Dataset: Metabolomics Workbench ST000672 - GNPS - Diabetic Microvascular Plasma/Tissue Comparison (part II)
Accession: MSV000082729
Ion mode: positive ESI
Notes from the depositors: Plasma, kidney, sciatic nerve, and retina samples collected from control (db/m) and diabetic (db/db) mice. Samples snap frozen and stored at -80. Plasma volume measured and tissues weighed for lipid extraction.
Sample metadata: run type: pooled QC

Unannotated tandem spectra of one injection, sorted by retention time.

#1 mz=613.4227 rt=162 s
{"peak_mz": [279.2332, 280.2346, 297.2453, 298.2443, 315.2561, 406.3853, 560.4796, 578.4842, 596.4954, 613.4307],
 "abundance": [0.08, 0.08, 0.04, 0.05, 0.05, 0.03, 0.10, 0.21, 0.19, 1.00]}

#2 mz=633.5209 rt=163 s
{"peak_mz": [59.0635, 335.1860, 353.1995, 355.2128, 443.3167, 615.4389, 631.4283, 633.5160],
 "abundance": [0.10, 0.01, 0.04, 0.02, 0.01, 0.02, 0.01, 1.00]}

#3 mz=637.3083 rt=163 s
{"peak_mz": [59.0634, 355.2068, 506.3494, 521.2680, 525.1550, 525.1782, 577.3055, 577.3298, 577.4039, 581.2399],
 "abundance": [0.17, 0.18, 0.52, 0.22, 0.22, 0.13, 0.23, 0.28, 0.18, 1.00]}

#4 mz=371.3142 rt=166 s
{"peak_mz": [59.0634, 89.1156, 111.0512, 123.1238, 129.0491, 129.0663, 335.2534, 354.2725, 354.3451, 371.3194],
 "abundance": [0.21, 0.04, 0.07, 0.05, 0.05, 0.05, 0.09, 0.09, 0.29, 1.00]}

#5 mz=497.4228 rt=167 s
{"peak_mz": [104.1085, 163.1464, 181.1592, 184.0744, 185.0767, 199.1707, 217.1781, 479.3288, 479.3504, 497.4293],
 "abundance": [0.21, 0.25, 0.39, 1.00, 0.37, 0.65, 0.32, 0.19, 0.19, 0.44]}

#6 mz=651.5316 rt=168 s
{"peak_mz": [59.0633, 184.0743, 352.1795, 353.1793, 370.1891, 371.2016, 403.3700, 591.2878, 591.4354, 651.5318],
 "abundance": [0.09, 0.06, 0.04, 0.05, 0.18, 0.16, 0.03, 0.05, 0.08, 1.00]}

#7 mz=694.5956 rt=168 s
{"peak_mz": [100.1134, 279.2336, 413.2663, 579.5277, 595.4941, 619.4859, 634.4473, 635.4326, 658.4431, 694.6039],
 "abundance": [0.13, 0.04, 0.02, 0.24, 0.05, 0.02, 0.06, 0.02, 0.04, 1.00]}

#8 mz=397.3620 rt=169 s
{"peak_mz": [100.1081, 135.0726, 141.1069, 216.9430, 256.9631, 281.2474, 296.1786, 337.2250, 380.2093, 397.3574],
 "abundance": [0.22, 0.35, 0.27, 0.33, 0.72, 1.00, 0.38, 0.27, 0.29, 0.59]}

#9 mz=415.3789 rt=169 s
{"peak_mz": [88.1124, 89.1172, 173.1341, 184.0735, 263.2396, 295.1935, 355.1039, 355.2316, 397.2739, 397.3330],
 "abundance": [0.54, 0.46, 0.27, 0.56, 0.40, 1.00, 0.31, 0.39, 0.25, 0.25]}

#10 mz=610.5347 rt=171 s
{"peak_mz": [151.0762, 279.2303, 417.3694, 441.3772, 482.3776, 557.3807, 557.4532, 575.4642, 593.4709, 610.5294],
 "abundance": [0.39, 0.07, 1.00, 0.06, 0.18, 0.31, 0.06, 0.15, 0.14, 0.11]}

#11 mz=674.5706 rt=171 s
{"peak_mz": [100.1133, 184.0728, 557.4495, 575.4604, 614.3986, 614.4228, 614.4339, 638.4273, 657.4899, 674.5660],
 "abundance": [0.17, 0.09, 0.03, 0.04, 0.04, 0.02, 0.02, 0.04, 0.04, 1.00]}

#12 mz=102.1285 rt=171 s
{"peak_mz": [57.0741, 58.0676, 60.0478, 60.0839, 74.0965, 102.1290],
 "abundance": [0.01, 0.01, 0.25, 0.31, 0.01, 1.00]}
